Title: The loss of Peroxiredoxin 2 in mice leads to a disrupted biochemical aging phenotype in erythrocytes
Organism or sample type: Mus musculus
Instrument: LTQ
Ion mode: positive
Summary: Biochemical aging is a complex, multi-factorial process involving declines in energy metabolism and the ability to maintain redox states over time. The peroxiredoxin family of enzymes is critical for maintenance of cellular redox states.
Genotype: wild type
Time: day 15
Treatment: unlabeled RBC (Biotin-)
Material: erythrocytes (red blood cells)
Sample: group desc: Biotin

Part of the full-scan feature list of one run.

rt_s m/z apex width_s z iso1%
307 576.4 1.6e4 2 - -
307 783.5 1.5e4 4 - -
307 635.3 1.5e4 4 - -
307 516.2 1.3e4 3 - -
307 490.3 1.2e4 7 - -
307 146.2 1.2e4 15 - -
307 714.3 1.0e4 10 - -
308 435.2 6.2e4 8 - -
308 411.3 5.9e4 4 - -
308 414.4 5.3e4 2 - -
308 442.3 5.0e4 4 - -
308 452.3 3.4e4 2 - -
308 663.4 2.7e4 4 1 62
308 860.1 2.1e4 6 - -
308 704.3 1.9e4 4 - -
308 379.2 1.8e4 7 - -
308 609.6 1.7e4 2 - -
308 508.3 1.5e4 8 - -
308 703.5 1.2e4 5 - -
308 463.3 1.0e4 7 - -
308 589.9 8.7e3 4 - -
308 126.2 7.2e3 13 - -
308 430.3 5.9e4 3 - -
308 660.6 5.6e4 2 1 55
308 389.4 3.4e4 2 - -
308 333.2 2.9e4 3 - -
308 658.3 2.7e4 2 - -
308 407.1 2.7e4 5 - -
308 221.2 2.0e4 4 - -
308 549.1 1.8e4 2 - -
308 679.1 1.7e4 3 - -
308 616.2 1.4e4 6 - -
308 471.1 1.3e4 4 - -
308 782.4 1.3e4 2 - -
308 519.4 1.2e4 5 - -
308 522.2 1.2e4 3 - -
308 798.6 1.2e4 5 - -
308 623.0 1.1e4 3 - -
308 732.1 1.0e4 3 - -
308 631.2 1.0e4 6 - -
308 541.5 8.4e3 2 - -
308 105.1 7.8e3 21 - -
309 258.1 3.9e4 7 - -
309 306.1 3.4e4 3 - -
309 614.2 3.3e4 3 1 44
309 369.3 3.1e4 3 - -
309 305.3 3.0e4 3 - -
309 271.2 3.0e4 9 - -
309 858.4 2.9e4 3 - -
309 314.2 2.8e4 3 - -
309 408.5 2.7e4 4 - -
309 453.2 2.7e4 2 - -
309 339.2 2.6e4 3 - -
309 455.0 2.4e4 6 - -
309 728.6 2.2e4 3 - -
309 509.4 2.2e4 4 - -
309 464.2 1.9e4 4 - -
309 296.3 1.7e4 4 - -
309 486.3 1.6e4 7 - -
309 674.3 1.4e4 3 - -
309 467.3 1.4e4 3 - -
309 828.1 1.2e4 4 - -
309 680.9 1.2e4 3 - -
309 634.6 1.1e4 3 - -
309 573.3 1.1e4 5 - -
309 457.2 1.1e4 6 - -
309 487.3 9.9e3 3 - -
309 593.5 9.5e3 5 - -
309 409.3 5.6e4 3 - -
309 364.1 3.6e4 2 - -
309 748.3 3.3e4 2 1 42
309 785.4 2.9e4 3 - -
309 307.2 2.6e4 18 - -
309 376.1 1.9e4 3 - -
309 904.7 1.8e4 4 - -
309 654.2 1.4e4 2 - -
309 788.5 1.3e4 6 - -
309 656.2 1.2e4 5 - -
309 156.3 1.1e4 5 - -
309 603.4 1.1e4 2 - -
309 320.2 6.0e4 2 - -
309 677.3 4.6e4 3 - -
309 366.3 3.6e4 4 - -
309 695.2 3.6e4 3 - -
309 636.3 3.3e4 3 - -
309 407.9 3.1e4 4 - -
309 405.2 3.1e4 2 - -
309 676.4 2.6e4 2 - -
309 806.6 2.1e4 13 - -
309 238.3 2.0e4 9 - -
309 587.3 1.9e4 2 - -
309 653.3 1.9e4 3 - -
309 760.2 1.9e4 3 - -
309 673.0 1.7e4 5 - -
309 838.6 1.5e4 3 - -
309 416.5 1.5e4 3 - -
309 693.6 1.4e4 4 - -
309 482.2 1.3e4 4 - -
309 620.4 1.2e4 7 - -
309 667.6 1.2e4 4 - -
